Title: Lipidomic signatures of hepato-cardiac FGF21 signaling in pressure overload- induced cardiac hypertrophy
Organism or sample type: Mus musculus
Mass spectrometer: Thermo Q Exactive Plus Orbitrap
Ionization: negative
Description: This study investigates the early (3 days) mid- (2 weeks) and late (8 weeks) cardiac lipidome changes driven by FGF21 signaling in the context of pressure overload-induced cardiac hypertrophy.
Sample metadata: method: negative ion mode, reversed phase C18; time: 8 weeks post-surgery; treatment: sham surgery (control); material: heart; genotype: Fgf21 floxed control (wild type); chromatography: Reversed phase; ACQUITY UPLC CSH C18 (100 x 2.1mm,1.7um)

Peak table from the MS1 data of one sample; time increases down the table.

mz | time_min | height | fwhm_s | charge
184.8630 | 1.55 | 1.3e5 | 24 | -
349.8172 | 1.57 | 8.5e4 | 23 | -
338.8581 | 1.58 | 2.0e5 | 25 | -
218.8773 | 1.58 | 1.4e5 | 37 | -
341.8845 | 1.59 | 7.1e4 | 21 | -
245.8946 | 1.60 | 3.6e5 | 25 | -
332.8560 | 1.60 | 1.8e5 | 23 | -
247.8238 | 1.60 | 1.2e5 | 23 | -
190.8583 | 1.60 | 7.7e4 | 24 | -
242.8234 | 1.62 | 3.8e5 | 24 | -
330.8577 | 1.62 | 2.5e5 | 5 | -
171.8842 | 1.62 | 1.5e5 | 23 | -
245.8243 | 1.63 | 3.6e5 | 24 | -
205.8770 | 1.63 | 9.3e4 | 23 | -
204.8782 | 1.63 | 7.8e4 | 23 | -
228.8534 | 1.63 | 7.6e4 | 22 | -
245.8159 | 1.63 | 6.4e4 | 22 | -
594.3784 | 1.64 | 1.4e5 | 4 | -
178.8578 | 1.64 | 1.2e5 | 4 | -
376.8363 | 1.64 | 7.9e4 | 23 | -
195.8544 | 1.64 | 6.8e4 | 23 | -
176.8584 | 1.64 | 6.6e4 | 7 | -
182.8556 | 1.64 | 6.5e4 | 23 | -
652.3839 | 1.67 | 1.2e5 | 4 | 1
508.3307 | 1.69 | 1.5e5 | 5 | -
558.3335 | 1.69 | 1.4e5 | 6 | 1
671.2858 | 1.69 | 9.2e4 | 3 | -
682.3400 | 1.70 | 3.4e5 | 5 | 1
859.5880 | 1.70 | 3.1e5 | 5 | 1
716.2933 | 1.70 | 2.3e5 | 5 | -
585.3524 | 1.70 | 1.9e5 | 5 | 1
636.3501 | 1.70 | 1.2e5 | 5 | -
762.6011 | 1.70 | 7.7e4 | 4 | 1
453.0183 | 1.70 | 6.3e4 | 8 | -
717.2913 | 1.72 | 2.9e5 | 5 | 1
172.0967 | 1.72 | 2.7e5 | 3 | -
283.2645 | 1.72 | 2.3e5 | 5 | -
450.2996 | 1.73 | 7.4e4 | 5 | -
289.0117 | 1.73 | 7.0e4 | 10 | -
839.6195 | 1.73 | 7.0e4 | 7 | -
161.8928 | 1.74 | 3.6e5 | 21 | -
564.3313 | 1.75 | 1.8e5 | 6 | -
594.3783 | 1.77 | 3.5e5 | 6 | 1
178.8575 | 1.77 | 1.2e5 | 6 | -
210.8477 | 1.78 | 6.1e4 | 4 | -
427.1588 | 1.80 | 2.4e5 | 4 | -
499.1150 | 1.80 | 7.6e4 | 3 | -
502.1144 | 1.80 | 6.6e4 | 3 | -
327.2336 | 1.81 | 2.6e5 | 4 | 1
443.1538 | 1.81 | 1.5e5 | 4 | 1
506.3255 | 1.86 | 8.4e4 | 4 | -
349.8172 | 1.86 | 7.7e4 | 97 | -
184.8888 | 1.91 | 4.1e5 | 30 | -
429.1955 | 1.91 | 2.4e5 | 4 | -
162.8873 | 1.91 | 1.1e5 | 6 | -
177.9075 | 1.91 | 1.1e5 | 7 | -
161.8929 | 1.93 | 4.1e5 | 27 | -
198.8636 | 1.93 | 4.0e5 | 24 | -
501.1517 | 1.93 | 3.9e5 | 4 | -
164.8943 | 1.93 | 3.8e5 | 92 | -
506.1508 | 1.93 | 3.4e5 | 4 | -
150.8883 | 1.93 | 3.0e5 | 5 | -
445.1905 | 1.93 | 3.0e5 | 4 | -
503.1500 | 1.93 | 2.5e5 | 4 | -
202.8564 | 1.93 | 2.0e5 | 24 | -
667.5331 | 1.93 | 1.8e5 | 4 | -
178.8577 | 1.93 | 1.6e5 | 10 | -
244.9036 | 1.93 | 1.3e5 | 5 | -
152.8854 | 1.93 | 1.3e5 | 5 | -
161.8883 | 1.93 | 1.1e5 | 5 | -
247.8922 | 1.93 | 9.4e4 | 7 | -
746.6146 | 1.93 | 9.1e4 | 5 | -
158.8894 | 1.93 | 8.8e4 | 7 | -
473.2830 | 1.93 | 8.1e4 | 6 | -
182.9183 | 1.93 | 7.7e4 | 55 | -
210.8479 | 1.93 | 7.2e4 | 12 | -
160.8877 | 1.93 | 6.5e4 | 7 | -
196.8781 | 1.93 | 6.3e4 | 7 | -
291.0074 | 1.96 | 8.3e4 | 9 | -
176.8583 | 1.96 | 6.6e4 | 9 | -
552.3679 | 1.97 | 7.5e4 | 6 | -
403.1588 | 1.97 | 6.5e4 | 3 | -
218.8773 | 1.98 | 1.1e5 | 5 | -
176.8583 | 2.00 | 7.6e4 | 4 | -
218.8773 | 2.03 | 9.5e4 | 3 | -
554.3833 | 2.06 | 1.2e5 | 6 | 1
429.1743 | 2.06 | 6.9e4 | 3 | -
218.8773 | 2.07 | 1.2e5 | 7 | -
914.5418 | 2.07 | 9.1e4 | 17 | -
176.8582 | 2.07 | 6.5e4 | 3 | -
379.1590 | 2.11 | 1.1e5 | 3 | -
330.8577 | 2.12 | 2.8e5 | 25 | -
395.1535 | 2.12 | 7.8e4 | 4 | -
210.8478 | 2.13 | 6.6e4 | 6 | -
466.3306 | 2.17 | 8.7e4 | 5 | -
494.3256 | 2.17 | 7.6e4 | 5 | -
178.8577 | 2.18 | 1.6e5 | 31 | -
180.9724 | 2.18 | 1.6e5 | 51 | -
210.8477 | 2.22 | 7.4e4 | 3 | -
218.8773 | 2.23 | 1.4e5 | 16 | -
